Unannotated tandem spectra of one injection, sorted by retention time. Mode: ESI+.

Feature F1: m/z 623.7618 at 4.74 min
strong (>30%): 510.186 511.189 567.254
medium (5-30%): 223.052 224.056 280.117 336.182 454.126 455.128 566.249

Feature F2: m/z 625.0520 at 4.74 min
strong (>30%): 512.185 565.244 567.239 568.249
medium (5-30%): 216.148 223.057 224.058 455.116 455.129 511.191

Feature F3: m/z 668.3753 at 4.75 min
strong (>30%): 623.315 627.316 668.375
medium (5-30%): 510.190 511.195 567.229 567.252 622.305 627.362 645.333

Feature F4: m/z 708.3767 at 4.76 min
strong (>30%): 708.378
medium (5-30%): 88.079 621.308
weak (<5%): 87.060 184.072 335.184 509.183 622.302

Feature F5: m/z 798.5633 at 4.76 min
strong (>30%): 780.554 798.558
medium (5-30%): 184.074
weak (<5%): 644.293 739.481

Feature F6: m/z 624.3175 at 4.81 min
strong (>30%): 624.318
medium (5-30%): 511.190 512.193 567.249 568.257
weak (<5%): 224.054 280.118 455.128 456.130 510.191

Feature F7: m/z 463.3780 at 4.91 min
strong (>30%): 463.374
medium (5-30%): 137.057 179.069 195.037 403.349 403.368 445.365 445.387 446.119
weak (<5%): 165.096

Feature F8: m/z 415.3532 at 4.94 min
strong (>30%): 151.075 303.087 415.356
medium (5-30%): 163.074 177.091 191.109 205.125 221.126 293.008 355.095

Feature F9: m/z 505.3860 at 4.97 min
strong (>30%): 417.368 445.366
medium (5-30%): 137.066 195.034 235.192 291.216 399.358 403.363 427.354 488.335

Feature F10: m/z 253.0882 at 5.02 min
strong (>30%): 59.064 116.968 195.036
medium (5-30%): 253.090
weak (<5%): 88.940 114.952 134.979 152.989

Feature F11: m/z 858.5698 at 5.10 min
strong (>30%): 858.580
medium (5-30%): 697.514 773.524 798.489
weak (<5%): 59.063 59.072 306.998 534.496 675.548 798.461

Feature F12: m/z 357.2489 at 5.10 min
strong (>30%): 118.923 348.248 357.248
medium (5-30%): 162.946 162.959 222.022

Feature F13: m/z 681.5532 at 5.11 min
strong (>30%): 622.479 681.551
medium (5-30%): 468.474 498.485 509.177 565.247 621.310 621.352
weak (<5%): 433.150 639.320

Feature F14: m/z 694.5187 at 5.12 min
strong (>30%): 694.518
medium (5-30%): 474.468 492.480 579.531 654.411 664.970
weak (<5%): 448.778 635.440 665.019 692.317

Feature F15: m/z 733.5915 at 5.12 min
strong (>30%): 184.073 675.540
medium (5-30%): 733.600

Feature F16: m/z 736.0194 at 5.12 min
strong (>30%): 475.269 514.454 639.456 676.475 677.541 697.508 697.548 698.530 706.017 736.027

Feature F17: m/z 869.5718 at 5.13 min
strong (>30%): 675.542
medium (5-30%): 184.074 869.583

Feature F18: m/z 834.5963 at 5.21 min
strong (>30%): 492.476 816.582 834.591
medium (5-30%): 184.072 236.237 510.491 540.473 664.461 723.539 776.535

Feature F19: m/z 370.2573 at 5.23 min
strong (>30%): 262.253 370.257
medium (5-30%): 162.948 184.078 222.019 361.252
weak (<5%): 77.047 118.925 136.928

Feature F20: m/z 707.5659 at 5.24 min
strong (>30%): 707.565
medium (5-30%): 524.501 648.491
weak (<5%): 184.072 494.493 500.491 518.494 646.436 648.520 705.301

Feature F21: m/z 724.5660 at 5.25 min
strong (>30%): 541.476 665.470
medium (5-30%): 540.475 664.465
weak (<5%): 146.982

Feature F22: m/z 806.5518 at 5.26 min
strong (>30%): 806.552
medium (5-30%): 184.074 650.437 661.465
weak (<5%): 222.090 550.353 606.403 621.441 724.538 748.546

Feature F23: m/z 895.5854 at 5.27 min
strong (>30%): 701.557
medium (5-30%): 184.073 895.590

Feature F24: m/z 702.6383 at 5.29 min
strong (>30%): 184.074
medium (5-30%): 185.076
weak (<5%): 125.000 684.551 700.339

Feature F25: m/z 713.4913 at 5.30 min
strong (>30%): 713.488
medium (5-30%): 184.074
weak (<5%): 125.000 185.076 339.336 654.426 665.465 684.005 684.558 711.241

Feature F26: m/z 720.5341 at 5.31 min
strong (>30%): 720.536
medium (5-30%): 500.484 518.493 690.998
weak (<5%): 184.076 461.791 621.349 636.399 680.436 718.243

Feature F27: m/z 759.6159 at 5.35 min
strong (>30%): 184.073 701.558
weak (<5%): 185.077 699.327 699.552 741.506

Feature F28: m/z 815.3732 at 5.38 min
strong (>30%): 195.036 603.031 815.374
medium (5-30%): 116.969 427.012 609.273 621.041 621.342 797.059
weak (<5%): 621.378

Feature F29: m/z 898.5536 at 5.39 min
strong (>30%): 704.519 898.552
medium (5-30%): 184.073

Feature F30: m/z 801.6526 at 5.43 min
strong (>30%): 184.073 618.456 742.448 801.647
medium (5-30%): 596.471 617.449 743.539
weak (<5%): 185.077 186.077 741.451

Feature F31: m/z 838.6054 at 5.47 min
strong (>30%): 780.554
medium (5-30%): 184.075 741.531 838.604
weak (<5%): 643.451 739.180 742.489

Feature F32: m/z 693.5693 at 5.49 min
strong (>30%): 184.074 693.565
medium (5-30%): 185.075 186.076 186.090
weak (<5%): 86.101 104.111

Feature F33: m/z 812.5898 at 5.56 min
strong (>30%): 754.536
medium (5-30%): 184.073 752.514 812.594
weak (<5%): 502.328

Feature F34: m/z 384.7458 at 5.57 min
strong (>30%): 319.194
medium (5-30%): 166.057 255.232 384.743
weak (<5%): 86.098 267.160 337.205

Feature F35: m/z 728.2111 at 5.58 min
strong (>30%): 184.074
medium (5-30%): 185.076 540.498

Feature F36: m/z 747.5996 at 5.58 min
strong (>30%): 184.073 747.597
medium (5-30%): 185.076 465.341
weak (<5%): 186.075 689.531 689.567 729.620

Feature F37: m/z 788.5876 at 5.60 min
strong (>30%): 730.537
medium (5-30%): 184.073 788.591

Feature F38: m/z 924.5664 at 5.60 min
strong (>30%): 730.537
medium (5-30%): 184.073 924.566

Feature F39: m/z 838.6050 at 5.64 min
strong (>30%): 780.551
medium (5-30%): 184.073 838.605
weak (<5%): 219.174

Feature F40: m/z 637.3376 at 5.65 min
strong (>30%): 637.340
medium (5-30%): 229.098 297.125 353.189 431.174 431.189
weak (<5%): 173.034 267.115 285.162 323.179

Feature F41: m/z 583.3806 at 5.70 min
strong (>30%): 195.034 219.174 371.055 583.379
medium (5-30%): 237.075 238.079 371.081
weak (<5%): 116.967

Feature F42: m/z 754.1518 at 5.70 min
strong (>30%): 184.073
medium (5-30%): 237.097

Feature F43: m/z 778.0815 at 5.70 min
strong (>30%): 184.076 573.482 595.472 719.442 757.575
medium (5-30%): 719.471

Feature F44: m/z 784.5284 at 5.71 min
strong (>30%): 184.073 219.175
weak (<5%): 185.077 186.079 187.079 599.505 741.440 782.586

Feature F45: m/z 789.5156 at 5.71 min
strong (>30%): 184.074 731.547 789.514
medium (5-30%): 124.998 219.172 502.331 606.439
weak (<5%): 648.501

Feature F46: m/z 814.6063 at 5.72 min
strong (>30%): 756.554
medium (5-30%): 184.073 631.471 755.462 814.604

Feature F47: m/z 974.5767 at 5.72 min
strong (>30%): 780.553
medium (5-30%): 184.073 974.582

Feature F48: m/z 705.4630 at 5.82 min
strong (>30%): 184.074 185.077
medium (5-30%): 186.078
weak (<5%): 86.099 125.000 686.574 687.572

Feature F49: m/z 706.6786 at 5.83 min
strong (>30%): 184.074 185.077
medium (5-30%): 186.079
weak (<5%): 125.001 187.080 688.573 704.343

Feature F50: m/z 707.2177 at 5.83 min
strong (>30%): 184.073 185.078 186.079
medium (5-30%): 125.001 187.082 688.586
weak (<5%): 167.072 650.501 703.574

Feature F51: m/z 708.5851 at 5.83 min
strong (>30%): 184.074 185.076
medium (5-30%): 125.004 186.081 187.083
weak (<5%): 649.516 706.336

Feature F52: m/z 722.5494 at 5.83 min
strong (>30%): 722.551
medium (5-30%): 502.501 520.510 682.440 693.015
weak (<5%): 184.071 280.268 462.796 638.419 652.438

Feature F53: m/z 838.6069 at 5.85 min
strong (>30%): 780.552
medium (5-30%): 184.074 838.600

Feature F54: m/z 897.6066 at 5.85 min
strong (>30%): 703.573
medium (5-30%): 184.074 897.595

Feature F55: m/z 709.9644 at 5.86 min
strong (>30%): 184.074 185.075 186.077 526.515
medium (5-30%): 125.000 496.506 520.506 650.494 650.513
weak (<5%): 187.079

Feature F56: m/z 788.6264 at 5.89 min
strong (>30%): 788.623
medium (5-30%): 184.073 647.504 782.572
weak (<5%): 502.331 577.524 599.503 605.507 729.503 770.623

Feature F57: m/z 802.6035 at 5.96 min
strong (>30%): 184.072 619.472 743.463 744.557
medium (5-30%): 219.172 597.491
weak (<5%): 146.982 220.179 603.534 775.057

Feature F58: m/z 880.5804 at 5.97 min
strong (>30%): 603.536 880.587
medium (5-30%): 184.075 863.565
weak (<5%): 599.508 761.468 820.508 863.582

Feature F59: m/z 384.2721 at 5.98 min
strong (>30%): 162.946 375.268 384.274
medium (5-30%): 222.021 262.252
weak (<5%): 118.924 136.932 180.954 184.069 264.277

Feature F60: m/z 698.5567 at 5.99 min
strong (>30%): 698.562
medium (5-30%): 264.265 518.493 518.510 520.519 536.503
weak (<5%): 236.239 252.269 264.295 506.499

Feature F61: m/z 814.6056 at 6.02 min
strong (>30%): 184.072 673.516 756.555
medium (5-30%): 184.092 476.316 621.482 621.500 745.470 811.976
weak (<5%): 387.288

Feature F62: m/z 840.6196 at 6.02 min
strong (>30%): 782.569
medium (5-30%): 184.073 840.627
weak (<5%): 755.535

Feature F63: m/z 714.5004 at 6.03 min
strong (>30%): 573.484 714.506
medium (5-30%): 184.071
weak (<5%): 261.216 574.689

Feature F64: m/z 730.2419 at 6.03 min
strong (>30%): 184.073
medium (5-30%): 727.279
weak (<5%): 185.078 711.576

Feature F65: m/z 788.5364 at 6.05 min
strong (>30%): 788.535
medium (5-30%): 184.073 476.316 478.324 623.509 647.507
weak (<5%): 184.086 478.349 550.318 660.407

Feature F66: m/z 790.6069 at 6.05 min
strong (>30%): 732.551
medium (5-30%): 184.072 649.516
weak (<5%): 369.355 649.501 649.546

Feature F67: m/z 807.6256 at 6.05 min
strong (>30%): 184.073 185.076
medium (5-30%): 125.000 805.013
weak (<5%): 86.098

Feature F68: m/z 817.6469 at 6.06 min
strong (>30%): 184.074 185.075 807.574 817.636
medium (5-30%): 124.999 478.334 645.483 746.599 769.482 806.573

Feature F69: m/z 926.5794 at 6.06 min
strong (>30%): 732.553
medium (5-30%): 184.073 926.583

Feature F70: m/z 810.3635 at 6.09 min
strong (>30%): 184.073 806.570
medium (5-30%): 125.000 185.076 186.078
weak (<5%): 86.098 478.330 496.343 807.045 807.565

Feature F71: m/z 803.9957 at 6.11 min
strong (>30%): 184.074
medium (5-30%): 86.097 185.075 782.578 783.587
weak (<5%): 125.001 784.574

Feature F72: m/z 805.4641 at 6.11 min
strong (>30%): 184.073
medium (5-30%): 600.499 621.491 622.488 745.480 746.484 787.595
weak (<5%): 125.000 146.985 803.075

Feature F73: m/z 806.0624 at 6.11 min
strong (>30%): 184.074
medium (5-30%): 622.492 804.001
weak (<5%): 125.000 526.329 600.516 746.501 787.610 806.063

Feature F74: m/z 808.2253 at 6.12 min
strong (>30%): 184.074
medium (5-30%): 125.001 185.077
weak (<5%): 86.098 804.998 806.567

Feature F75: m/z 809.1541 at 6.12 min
strong (>30%): 184.073
medium (5-30%): 185.077
weak (<5%): 86.098 125.000 186.078 806.021

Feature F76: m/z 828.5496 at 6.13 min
strong (>30%): 828.547
medium (5-30%): 184.074 645.482 769.475
weak (<5%): 146.984 185.076 186.078 623.510 770.569 809.583

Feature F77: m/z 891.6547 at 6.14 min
strong (>30%): 891.654
medium (5-30%): 86.101 184.073 631.528 631.562 833.570 833.600
weak (<5%): 820.588

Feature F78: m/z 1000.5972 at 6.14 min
strong (>30%): 806.567
medium (5-30%): 184.076 806.620 1000.589
weak (<5%): 184.094 777.042

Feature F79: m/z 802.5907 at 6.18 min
strong (>30%): 184.074 782.570 802.589
medium (5-30%): 124.999 166.061 478.324 496.337
weak (<5%): 184.928 526.336 599.501

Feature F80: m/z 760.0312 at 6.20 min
strong (>30%): 184.073
medium (5-30%): 125.000 185.076
weak (<5%): 86.099 757.163

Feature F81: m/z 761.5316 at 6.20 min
strong (>30%): 184.073 185.076
medium (5-30%): 186.078
weak (<5%): 125.000 187.080 759.151

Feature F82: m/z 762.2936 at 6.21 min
strong (>30%): 184.073 185.076
medium (5-30%): 186.078 187.082
weak (<5%): 125.001 759.188 759.572

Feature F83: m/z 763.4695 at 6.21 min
strong (>30%): 184.073 185.078 186.079
medium (5-30%): 87.101 127.011 187.082 187.093 188.080 760.138
weak (<5%): 125.014

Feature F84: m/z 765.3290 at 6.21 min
strong (>30%): 623.504 624.505
medium (5-30%): 624.563
weak (<5%): 313.272

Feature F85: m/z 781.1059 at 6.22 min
strong (>30%): 184.072 597.488 721.473 721.505
medium (5-30%): 146.985 465.241 575.507

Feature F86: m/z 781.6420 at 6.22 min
strong (>30%): 184.073 598.488 722.480
medium (5-30%): 146.982 576.513 597.489 721.478 779.164
weak (<5%): 763.624 779.088

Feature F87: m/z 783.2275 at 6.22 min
strong (>30%): 184.074
medium (5-30%): 125.001
weak (<5%): 86.098 780.088

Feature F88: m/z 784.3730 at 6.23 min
strong (>30%): 184.073
medium (5-30%): 185.076
weak (<5%): 125.000 186.077 782.092

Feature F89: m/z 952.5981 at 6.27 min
strong (>30%): 758.569
medium (5-30%): 184.073 952.599

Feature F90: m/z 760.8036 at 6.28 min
strong (>30%): 184.074 185.077
medium (5-30%): 125.001 186.078 758.164
weak (<5%): 86.099

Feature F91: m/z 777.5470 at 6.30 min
strong (>30%): 777.546
medium (5-30%): 184.072 419.259 478.326 502.331 575.500 623.519 649.417 741.547
weak (<5%): 737.448

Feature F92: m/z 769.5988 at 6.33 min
strong (>30%): 580.538
medium (5-30%): 184.074 579.539 752.555

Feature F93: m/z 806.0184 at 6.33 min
strong (>30%): 184.073 580.550 746.474 784.580
medium (5-30%): 125.000 623.498 747.522 747.570 784.549 785.577

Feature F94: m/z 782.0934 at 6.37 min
strong (>30%): 184.074
medium (5-30%): 736.446
weak (<5%): 125.004 185.078 722.470 722.489

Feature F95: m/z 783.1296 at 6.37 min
strong (>30%): 184.074
weak (<5%): 86.098 125.001 780.167

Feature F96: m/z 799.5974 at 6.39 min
strong (>30%): 799.593
medium (5-30%): 184.073 185.073
weak (<5%): 186.082 198.093 545.347 575.532 767.576 784.581 797.018

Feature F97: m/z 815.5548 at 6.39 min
strong (>30%): 184.074 478.331 526.335 815.546
medium (5-30%): 546.307

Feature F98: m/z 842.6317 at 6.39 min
strong (>30%): 784.586
medium (5-30%): 184.073 842.625

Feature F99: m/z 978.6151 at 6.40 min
strong (>30%): 784.585
medium (5-30%): 184.073 978.608

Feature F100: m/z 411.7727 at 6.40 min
strong (>30%): 345.210
medium (5-30%): 71.079 86.097 295.188 319.189 343.190 411.774
weak (<5%): 125.003 345.235

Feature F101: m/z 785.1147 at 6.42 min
strong (>30%): 184.074
medium (5-30%): 125.001
weak (<5%): 86.099 782.099

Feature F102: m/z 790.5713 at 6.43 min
strong (>30%): 649.517 790.569
medium (5-30%): 184.073
weak (<5%): 788.058

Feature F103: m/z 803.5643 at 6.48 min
strong (>30%): 803.558
medium (5-30%): 184.075 478.330 502.339 528.355 601.499 675.442
weak (<5%): 185.078 528.343

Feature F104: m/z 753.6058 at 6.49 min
strong (>30%): 184.072 570.523 694.513
medium (5-30%): 570.583 601.511 742.568 742.602
weak (<5%): 146.985 601.547 751.200

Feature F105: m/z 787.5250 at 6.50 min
strong (>30%): 184.073 185.077
medium (5-30%): 186.078
weak (<5%): 86.098 124.999

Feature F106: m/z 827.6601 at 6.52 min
strong (>30%): 184.074 827.660
medium (5-30%): 463.333 769.587 809.663
weak (<5%): 86.096 198.087 628.542 756.581 822.600

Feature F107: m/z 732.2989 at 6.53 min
strong (>30%): 184.074
medium (5-30%): 125.001 185.076 729.300
weak (<5%): 713.594 714.599 729.349

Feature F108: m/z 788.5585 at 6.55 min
strong (>30%): 788.552
medium (5-30%): 184.074 185.076 186.079 385.275 603.532 729.487
weak (<5%): 146.982 605.478 647.499

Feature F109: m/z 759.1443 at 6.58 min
strong (>30%): 184.073
medium (5-30%): 125.001 185.076
weak (<5%): 740.617

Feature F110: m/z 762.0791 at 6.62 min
strong (>30%): 184.074
medium (5-30%): 125.000 185.076
weak (<5%): 86.098 759.171

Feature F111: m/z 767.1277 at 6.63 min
strong (>30%): 625.518
medium (5-30%): 184.073
weak (<5%): 341.308 626.513

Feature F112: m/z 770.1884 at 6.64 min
strong (>30%): 184.073 761.590
medium (5-30%): 185.076 760.584 762.597
weak (<5%): 86.099 124.999 628.537 762.568

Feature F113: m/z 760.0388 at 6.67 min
strong (>30%): 184.074
medium (5-30%): 125.001 185.077 186.079
weak (<5%): 758.154 758.184

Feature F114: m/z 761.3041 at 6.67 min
strong (>30%): 184.074
medium (5-30%): 125.001
weak (<5%): 86.099 185.077 758.175

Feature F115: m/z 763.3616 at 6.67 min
strong (>30%): 184.074
medium (5-30%): 185.076 186.078
weak (<5%): 86.099 125.000 760.173 761.594

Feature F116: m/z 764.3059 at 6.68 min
strong (>30%): 184.073 185.077 579.533
medium (5-30%): 125.002 186.078 760.581 760.616
weak (<5%): 86.099 187.080 578.523

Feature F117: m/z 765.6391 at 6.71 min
strong (>30%): 580.538
medium (5-30%): 579.535
weak (<5%): 184.074 186.079

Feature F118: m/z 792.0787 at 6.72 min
strong (>30%): 184.073 651.518 732.490
medium (5-30%): 184.092 187.077 580.540 606.563

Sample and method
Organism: Homo sapiens
Run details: material: plasma; method: QTOF positive mode
Data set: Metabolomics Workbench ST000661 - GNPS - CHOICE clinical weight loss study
